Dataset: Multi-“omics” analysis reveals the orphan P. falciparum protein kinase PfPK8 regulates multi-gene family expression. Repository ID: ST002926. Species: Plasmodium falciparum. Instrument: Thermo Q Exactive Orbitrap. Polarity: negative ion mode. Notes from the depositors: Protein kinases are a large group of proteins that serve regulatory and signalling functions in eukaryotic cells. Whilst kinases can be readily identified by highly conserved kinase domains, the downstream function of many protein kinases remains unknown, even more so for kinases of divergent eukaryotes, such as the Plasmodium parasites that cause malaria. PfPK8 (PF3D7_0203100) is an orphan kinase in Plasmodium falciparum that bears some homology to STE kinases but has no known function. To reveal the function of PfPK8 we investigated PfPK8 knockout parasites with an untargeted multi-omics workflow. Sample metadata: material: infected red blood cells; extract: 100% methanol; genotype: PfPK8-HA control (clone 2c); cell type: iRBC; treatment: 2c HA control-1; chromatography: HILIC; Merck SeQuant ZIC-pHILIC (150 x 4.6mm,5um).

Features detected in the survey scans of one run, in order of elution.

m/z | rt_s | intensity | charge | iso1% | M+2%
113.989 | 222 | 4.0e5 | - | - | -
87.394 | 222 | 2.8e5 | - | - | -
87.618 | 222 | 1.8e5 | - | - | -
446.783 | 222 | 1.3e5 | - | - | -
85.278 | 222 | 1.2e5 | - | - | -
729.473 | 222 | 1.0e5 | - | - | -
718.477 | 222 | 8.2e4 | - | - | -
86.171 | 222 | 7.0e4 | - | - | -
697.482 | 223 | 3.7e5 | 1 | 39 | -
695.467 | 223 | 2.5e5 | 1 | 61 | -
881.519 | 223 | 2.2e5 | - | - | -
672.471 | 223 | 1.8e5 | - | - | -
92.839 | 223 | 1.7e5 | - | - | -
402.745 | 223 | 1.6e5 | - | - | -
462.257 | 223 | 1.3e5 | - | - | -
475.265 | 223 | 8.7e4 | - | - | -
724.495 | 223 | 8.6e4 | - | - | -
89.949 | 223 | 6.0e4 | - | - | -
699.497 | 223 | 4.4e5 | - | - | -
459.791 | 223 | 2.9e5 | - | - | -
1035.763 | 223 | 1.6e5 | - | - | -
463.265 | 223 | 1.6e5 | - | - | -
87.505 | 223 | 1.5e5 | - | - | -
737.496 | 223 | 1.4e5 | - | - | -
90.058 | 223 | 1.2e5 | - | - | -
86.946 | 223 | 7.4e4 | - | - | -
87.281 | 223 | 6.6e4 | - | - | -
88.391 | 223 | 6.0e4 | - | - | -
674.486 | 224 | 4.1e5 | - | - | -
985.748 | 224 | 2.7e5 | 1 | 57 | -
1010.753 | 224 | 2.6e5 | - | - | -
92.951 | 224 | 1.7e5 | - | - | -
95.954 | 224 | 8.2e4 | - | - | -
415.753 | 224 | 8.1e4 | - | - | -
671.467 | 225 | 4.3e5 | - | - | -
450.257 | 225 | 2.4e5 | - | - | -
461.250 | 225 | 2.3e5 | - | - | -
1037.779 | 225 | 2.1e5 | - | - | -
90.173 | 225 | 1.9e5 | - | - | -
856.509 | 225 | 1.4e5 | - | - | -
95.506 | 225 | 1.1e5 | - | - | -
87.169 | 225 | 8.4e4 | - | - | -
215.093 | 225 | 7.2e4 | - | - | -
780.483 | 226 | 3.1e5 | - | - | -
847.534 | 226 | 2.6e5 | 1 | 57 | -
983.733 | 226 | 2.5e5 | - | - | -
87.170 | 226 | 2.5e5 | - | - | -
386.761 | 226 | 2.3e5 | - | - | -
814.552 | 226 | 2.3e5 | - | - | -
723.496 | 226 | 1.9e5 | - | - | -
92.728 | 226 | 1.9e5 | - | - | -
722.489 | 226 | 1.6e5 | - | - | -
89.837 | 226 | 1.3e5 | - | - | -
390.746 | 227 | 4.6e5 | 2 | 52 | -
426.968 | 227 | 4.4e5 | - | - | -
909.551 | 227 | 3.6e5 | 1 | 65 | -
781.495 | 227 | 3.0e5 | - | - | -
309.174 | 227 | 2.2e5 | - | - | -
700.500 | 227 | 2.1e5 | - | - | -
351.327 | 227 | 1.6e5 | - | - | -
87.282 | 227 | 1.1e5 | - | - | -
337.206 | 227 | 7.5e4 | - | - | -
1009.748 | 228 | 4.3e5 | - | - | -
90.061 | 228 | 3.7e5 | - | - | -
166.040 | 228 | 2.8e5 | - | - | -
732.486 | 228 | 2.2e5 | - | - | -
855.505 | 228 | 2.1e5 | - | - | -
353.200 | 228 | 1.7e5 | - | - | -
96.970 | 228 | 1.7e5 | - | - | -
763.528 | 228 | 1.6e5 | - | - | -
385.753 | 228 | 8.6e4 | - | - | -
98.397 | 228 | 6.4e4 | - | - | -
831.504 | 229 | 5.2e5 | - | - | -
807.504 | 229 | 5.1e5 | - | - | -
756.484 | 229 | 5.0e5 | - | - | -
87.395 | 229 | 4.6e5 | - | - | -
849.549 | 229 | 4.3e5 | 1 | 54 | -
91.022 | 229 | 3.6e5 | - | - | -
701.513 | 229 | 3.0e5 | - | - | -
92.840 | 229 | 2.5e5 | - | - | -
95.954 | 229 | 2.4e5 | - | - | -
95.730 | 229 | 2.3e5 | - | - | -
791.551 | 229 | 2.2e5 | - | - | -
87.506 | 229 | 2.1e5 | - | - | -
802.563 | 229 | 1.9e5 | - | - | -
1039.795 | 229 | 1.6e5 | - | - | -
339.327 | 229 | 1.6e5 | - | - | -
87.729 | 229 | 1.0e5 | - | - | -
92.728 | 229 | 1.0e5 | - | - | -
95.842 | 229 | 8.3e4 | - | - | -
383.280 | 229 | 7.0e4 | - | - | -
96.065 | 229 | 6.7e4 | - | - | -
87.618 | 230 | 3.3e5 | - | - | -
307.265 | 230 | 2.5e5 | - | - | -
981.714 | 230 | 1.8e5 | - | - | -
327.233 | 231 | 3.9e5 | - | - | -
112.978 | 231 | 3.6e5 | - | - | -
248.080 | 231 | 1.9e5 | - | - | -
309.280 | 232 | 4.3e5 | - | - | -
380.255 | 232 | 4.2e5 | - | - | -
378.745 | 232 | 3.2e5 | 2 | 47 | -
645.451 | 232 | 2.5e5 | - | - | -
913.577 | 232 | 2.0e5 | - | - | -
92.839 | 232 | 2.0e5 | - | - | -
431.033 | 232 | 1.8e5 | - | - | -
90.173 | 232 | 1.6e5 | - | - | -
669.453 | 232 | 7.6e4 | - | - | -
463.096 | 233 | 2.8e5 | 1 | 34 | -
112.994 | 233 | 3.4e5 | - | - | -
497.289 | 233 | 2.1e5 | - | - | -
300.045 | 233 | 2.1e5 | - | - | -
447.084 | 233 | 1.9e5 | - | - | -
268.236 | 233 | 1.7e5 | - | - | -
312.299 | 234 | 4.9e5 | - | - | -
301.218 | 234 | 4.8e5 | - | - | -
112.975 | 234 | 2.2e5 | - | - | -
339.291 | 234 | 7.9e4 | - | - | -
295.264 | 235 | 3.7e5 | - | - | -
341.233 | 235 | 2.7e5 | - | - | -
339.255 | 235 | 1.7e5 | - | - | -
302.242 | 235 | 7.9e4 | - | - | -
251.096 | 236 | 2.3e5 | - | - | -
507.273 | 236 | 2.0e5 | - | - | -
325.275 | 236 | 1.7e5 | - | - | -
722.512 | 236 | 5.8e4 | - | - | -
299.222 | 237 | 4.5e5 | 1 | 19 | -
762.511 | 237 | 4.3e5 | 1 | 46 | -
163.062 | 237 | 4.1e5 | - | - | -
241.039 | 237 | 3.7e5 | - | - | -
446.086 | 237 | 3.4e5 | - | - | -
313.239 | 237 | 3.3e5 | - | - | -
635.490 | 237 | 2.7e5 | - | - | -
299.027 | 237 | 2.5e5 | - | - | -
285.223 | 237 | 2.4e5 | - | - | -
355.249 | 237 | 1.9e5 | - | - | -
311.259 | 237 | 1.8e5 | - | - | -
369.266 | 237 | 1.6e5 | - | - | -
369.301 | 237 | 1.4e5 | - | - | -
239.047 | 237 | 7.9e4 | - | - | -
225.025 | 238 | 4.9e5 | - | - | -
112.993 | 238 | 3.3e5 | - | - | -
166.040 | 238 | 3.2e5 | - | - | -
167.038 | 238 | 2.8e5 | - | - | -
866.559 | 238 | 2.7e5 | - | - | -
662.509 | 238 | 2.5e5 | - | - | -
391.075 | 238 | 1.8e5 | - | - | -
239.129 | 238 | 1.7e5 | - | - | -
411.312 | 238 | 8.8e4 | - | - | -
149.009 | 239 | 3.4e5 | - | - | -
737.496 | 239 | 3.0e5 | - | - | -
536.506 | 239 | 2.2e5 | - | - | -
255.188 | 239 | 1.7e5 | - | - | -
698.484 | 239 | 1.5e5 | - | - | -
277.144 | 239 | 1.3e5 | - | - | -
353.271 | 239 | 7.2e4 | - | - | -
90.952 | 239 | 6.9e4 | - | - | -
168.990 | 239 | 6.0e4 | - | - | -
313.202 | 240 | 3.9e5 | 1 | 32 | -
327.217 | 240 | 2.6e5 | - | - | -
316.058 | 240 | 2.1e5 | - | - | -
417.072 | 240 | 1.8e5 | - | - | -
295.227 | 240 | 1.8e5 | - | - | -
325.239 | 240 | 1.7e5 | - | - | -
317.055 | 240 | 1.4e5 | - | - | -
91.287 | 240 | 8.5e4 | - | - | -
165.034 | 240 | 7.3e4 | - | - | -
371.280 | 240 | 6.2e4 | - | - | -
283.290 | 241 | 3.7e5 | - | - | -
661.506 | 241 | 3.7e5 | - | - | -
281.274 | 241 | 3.0e5 | - | - | -
241.145 | 241 | 1.6e5 | - | - | -
489.304 | 241 | 1.5e5 | - | - | -
177.139 | 241 | 1.5e5 | - | - | -
89.043 | 241 | 5.0e4 | - | - | -
311.222 | 242 | 2.4e5 | - | - | -
390.078 | 242 | 2.3e5 | - | - | -
297.207 | 242 | 2.1e5 | - | - | -
355.285 | 242 | 1.9e5 | - | - | -
728.525 | 242 | 1.8e5 | - | - | -
255.276 | 242 | 1.8e5 | - | - | -
167.020 | 242 | 1.7e5 | - | - | -
491.090 | 242 | 1.4e5 | - | - | -
685.505 | 242 | 1.3e5 | - | - | -
283.316 | 242 | 1.2e5 | - | - | -
355.212 | 242 | 9.9e4 | - | - | -
227.211 | 242 | 6.9e4 | - | - | -
633.474 | 242 | 5.3e4 | - | - | -
840.540 | 243 | 4.7e5 | 1 | 52 | -
91.022 | 243 | 3.8e5 | - | - | -
294.179 | 243 | 2.0e5 | - | - | -
277.181 | 243 | 1.9e5 | - | - | -
283.207 | 243 | 1.6e5 | - | - | -
286.210 | 243 | 1.3e5 | - | - | -
814.526 | 243 | 1.1e5 | - | - | -
214.145 | 243 | 1.0e5 | - | - | -
225.150 | 243 | 1.0e5 | - | - | -
213.186 | 244 | 4.7e5 | - | - | -
299.187 | 244 | 4.3e5 | 1 | 14 | -
664.525 | 244 | 3.7e5 | - | - | -
870.586 | 244 | 3.7e5 | 1 | 45 | -
299.259 | 244 | 3.0e5 | - | - | -
791.537 | 244 | 2.6e5 | - | - | -
497.335 | 244 | 2.2e5 | 1 | 24 | -
640.525 | 244 | 2.2e5 | - | - | -
443.248 | 244 | 1.9e5 | 1 | 27 | -
90.953 | 244 | 1.5e5 | - | - | -
611.488 | 244 | 1.2e5 | - | - | -
315.218 | 244 | 1.1e5 | - | - | -
341.197 | 244 | 1.1e5 | - | - | -
316.076 | 244 | 6.5e4 | - | - | -
644.599 | 244 | 6.1e4 | - | - | -
215.166 | 244 | 5.8e4 | - | - | -
112.977 | 245 | 3.0e5 | - | - | -
802.563 | 245 | 2.1e5 | 1 | 53 | -
373.044 | 245 | 1.8e5 | - | - | -
896.602 | 245 | 1.4e5 | 1 | 69 | -
85.029 | 245 | 1.2e5 | - | - | -
647.618 | 245 | 1.2e5 | - | - | -
343.053 | 245 | 1.2e5 | - | - | -
267.160 | 245 | 1.2e5 | - | - | -
746.564 | 245 | 1.1e5 | - | - | -
329.232 | 245 | 8.3e4 | - | - | -
227.177 | 245 | 5.7e4 | - | - | -
283.193 | 245 | 3.0e5 | - | - | -
832.575 | 245 | 1.9e5 | - | - | -
283.307 | 245 | 1.6e5 | - | - | -
687.521 | 245 | 1.3e5 | - | - | -
724.503 | 245 | 6.1e4 | - | - | -
297.061 | 245 | 5.2e4 | - | - | -
667.551 | 246 | 4.0e5 | 1 | 40 | -
750.547 | 246 | 2.5e5 | 1 | 49 | -
341.269 | 246 | 2.4e5 | - | - | -
1009.749 | 246 | 5.3e4 | - | - | -
241.181 | 247 | 4.7e5 | 1 | 27 | -
271.228 | 247 | 2.9e5 | - | - | -
170.131 | 247 | 1.8e5 | - | - | -
211.134 | 247 | 1.5e5 | - | - | -
830.591 | 247 | 9.7e4 | - | - | -
285.171 | 248 | 4.8e5 | 1 | 12 | -
666.540 | 248 | 4.1e5 | - | - | -
688.491 | 248 | 3.4e5 | 1 | 39 | -
780.540 | 248 | 2.3e5 | 1 | 46 | -
702.509 | 248 | 2.2e5 | - | - | -
872.598 | 248 | 1.3e5 | - | - | -
674.483 | 248 | 1.3e5 | - | - | -
894.588 | 248 | 1.2e5 | - | - | -
636.494 | 248 | 1.2e5 | - | - | -
315.254 | 248 | 1.1e5 | - | - | -
259.155 | 248 | 1.0e5 | - | - | -
684.462 | 248 | 1.0e5 | - | - | -
722.514 | 248 | 1.0e5 | - | - | -
184.129 | 248 | 9.7e4 | - | - | -
239.092 | 248 | 6.0e4 | - | - | -
185.155 | 249 | 5.1e5 | 1 | 11 | -
91.177 | 249 | 3.9e5 | - | - | -
768.552 | 249 | 2.3e5 | - | - | -
255.270 | 249 | 1.7e5 | - | - | -
112.997 | 249 | 1.3e5 | - | - | -
301.202 | 249 | 9.7e4 | - | - | -
653.536 | 249 | 8.8e4 | - | - | -
89.024 | 250 | 2.4e5 | - | - | -
646.614 | 250 | 2.1e5 | - | - | -
357.301 | 250 | 2.1e5 | 1 | 17 | -
117.056 | 250 | 1.8e5 | - | - | -
163.124 | 250 | 1.7e5 | - | - | -
91.174 | 250 | 1.1e5 | - | - | -
94.067 | 250 | 6.7e4 | - | - | -
834.591 | 251 | 4.5e5 | 1 | 35 | -
269.176 | 251 | 2.2e5 | - | - | -
808.573 | 251 | 1.9e5 | - | - | -
726.508 | 251 | 1.6e5 | - | - | -
731.543 | 251 | 1.3e5 | - | - | -
679.507 | 251 | 1.2e5 | - | - | -
729.528 | 251 | 1.1e5 | - | - | -
257.212 | 251 | 1.1e5 | - | - | -
718.531 | 252 | 3.3e5 | 1 | 14 | -
413.197 | 252 | 3.0e5 | - | - | -
91.289 | 252 | 1.8e5 | - | - | -
651.522 | 252 | 1.2e5 | - | - | -
131.091 | 252 | 8.5e4 | - | - | -
317.055 | 252 | 8.3e4 | - | - | -
769.564 | 252 | 6.2e4 | - | - | -
271.155 | 253 | 5.0e5 | - | - | -
404.310 | 253 | 3.0e5 | - | - | -
313.166 | 253 | 1.4e5 | - | - | -
758.571 | 253 | 1.0e5 | - | - | -
193.100 | 253 | 9.3e4 | - | - | -
254.076 | 253 | 8.5e4 | - | - | -
337.331 | 253 | 8.1e4 | - | - | -
400.253 | 253 | 7.9e4 | - | - | -
311.236 | 253 | 5.4e4 | - | - | -
804.582 | 254 | 4.1e5 | 1 | 54 | -
221.082 | 254 | 3.5e5 | - | - | -
835.606 | 254 | 2.3e5 | - | - | -
197.118 | 254 | 1.3e5 | - | - | -
619.290 | 254 | 1.1e5 | - | - | -
703.513 | 254 | 1.1e5 | - | - | -
201.150 | 254 | 1.1e5 | - | - | -
245.176 | 254 | 1.1e5 | - | - | -
94.292 | 254 | 9.8e4 | - | - | -
187.134 | 254 | 9.7e4 | - | - | -
537.508 | 254 | 8.7e4 | - | - | -
710.477 | 254 | 8.4e4 | - | - | -
100.986 | 254 | 8.2e4 | - | - | -
522.284 | 255 | 3.0e5 | 1 | 30 | -
279.124 | 255 | 2.4e5 | - | - | -
255.160 | 255 | 2.3e5 | - | - | -
253.145 | 255 | 1.6e5 | - | - | -
243.196 | 255 | 1.4e5 | - | - | -
145.051 | 255 | 1.1e5 | - | - | -
867.560 | 255 | 7.9e4 | - | - | -
91.285 | 255 | 5.9e4 | - | - | -
211.145 | 256 | 7.8e4 | - | - | -
273.135 | 256 | 6.6e4 | - | - | -
112.994 | 257 | 3.4e5 | - | - | -
255.261 | 257 | 3.1e5 | - | - | -
283.297 | 257 | 2.7e5 | - | - | -
520.268 | 257 | 7.1e4 | - | - | -
229.155 | 257 | 6.5e4 | - | - | -
233.155 | 257 | 2.2e5 | - | - | -
245.140 | 257 | 9.8e4 | - | - | -
287.186 | 257 | 8.9e4 | - | - | -
114.990 | 257 | 8.3e4 | - | - | -
296.260 | 257 | 7.7e4 | - | - | -
414.200 | 257 | 7.5e4 | - | - | -
824.588 | 257 | 7.4e4 | - | - | -
524.300 | 258 | 4.6e5 | 1 | 31 | -
257.140 | 258 | 4.4e5 | - | - | -
301.166 | 258 | 1.6e5 | - | - | -
299.150 | 258 | 1.1e5 | - | - | -
727.517 | 258 | 1.0e5 | - | - | -
183.103 | 258 | 9.8e4 | - | - | -
113.061 | 258 | 6.8e4 | - | - | -
127.051 | 258 | 6.7e4 | - | - | -
597.305 | 259 | 4.9e5 | 1 | 34 | -
156.116 | 259 | 3.0e5 | 2 | 27 | -
830.558 | 259 | 6.7e4 | - | - | -
313.239 | 260 | 3.6e5 | 1 | 23 | -
179.057 | 260 | 8.7e4 | - | - | -
391.753 | 260 | 7.8e4 | - | - | -
94.068 | 260 | 6.4e4 | - | - | -
719.536 | 260 | 6.1e4 | - | - | -
213.161 | 261 | 2.1e5 | - | - | -
595.290 | 261 | 1.1e5 | - | - | -
809.578 | 261 | 1.0e5 | - | - | -
241.145 | 262 | 2.2e5 | - | - | -
91.022 | 262 | 1.7e5 | - | - | -
778.562 | 262 | 1.1e5 | - | - | -
170.113 | 262 | 5.8e4 | - | - | -
112.998 | 263 | 1.5e5 | - | - | -
225.114 | 263 | 6.8e4 | - | - | -
571.290 | 264 | 2.3e5 | 1 | 17 | -
724.500 | 264 | 5.4e4 | - | - | -
229.181 | 265 | 1.2e5 | - | - | -
894.588 | 265 | 1.0e5 | - | - | -
285.135 | 265 | 9.2e4 | - | - | -
231.160 | 265 | 7.9e4 | - | - | -
231.124 | 265 | 7.9e4 | - | - | -
393.262 | 265 | 7.6e4 | - | - | -
199.134 | 266 | 5.1e5 | - | - | -
763.564 | 266 | 4.2e5 | - | - | -
187.007 | 266 | 3.4e5 | - | - | -
164.072 | 266 | 1.1e5 | - | - | -
112.999 | 266 | 9.9e4 | - | - | -
177.121 | 266 | 7.7e4 | - | - | -
797.532 | 266 | 6.3e4 | - | - | -
208.062 | 267 | 2.4e5 | - | - | -
341.233 | 267 | 8.4e4 | - | - | -
735.531 | 267 | 8.0e4 | - | - | -
830.593 | 267 | 8.0e4 | - | - | -
112.994 | 268 | 2.6e5 | - | - | -
149.108 | 268 | 2.5e5 | - | - | -
283.298 | 268 | 1.8e5 | - | - | -
149.610 | 268 | 8.6e4 | - | - | -
273.171 | 268 | 8.4e4 | - | - | -
832.576 | 269 | 1.5e5 | - | - | -
671.467 | 269 | 7.1e4 | - | - | -
155.108 | 269 | 6.9e4 | - | - | -
283.211 | 269 | 6.6e4 | - | - | -
242.139 | 269 | 5.9e4 | - | - | -
243.124 | 269 | 3.5e5 | - | - | -
299.223 | 269 | 3.5e5 | 1 | 29 | -
336.327 | 269 | 2.4e5 | - | - | -
173.118 | 269 | 1.9e5 | - | - | -
211.098 | 269 | 1.3e5 | - | - | -
282.280 | 269 | 1.1e5 | - | - | -
125.097 | 269 | 9.4e4 | - | - | -
110.008 | 269 | 7.8e4 | - | - | -
886.555 | 269 | 7.0e4 | - | - | -
170.113 | 269 | 6.8e4 | - | - | -
444.250 | 269 | 6.7e4 | - | - | -
200.138 | 269 | 6.2e4 | - | - | -
835.596 | 270 | 2.1e5 | - | - | -
224.093 | 270 | 1.5e5 | - | - | -
824.591 | 270 | 7.0e4 | - | - | -
153.092 | 270 | 5.5e4 | - | - | -
112.978 | 271 | 3.8e5 | - | - | -
283.231 | 271 | 2.0e5 | - | - | -
255.205 | 271 | 1.9e5 | - | - | -
255.255 | 271 | 1.7e5 | - | - | -
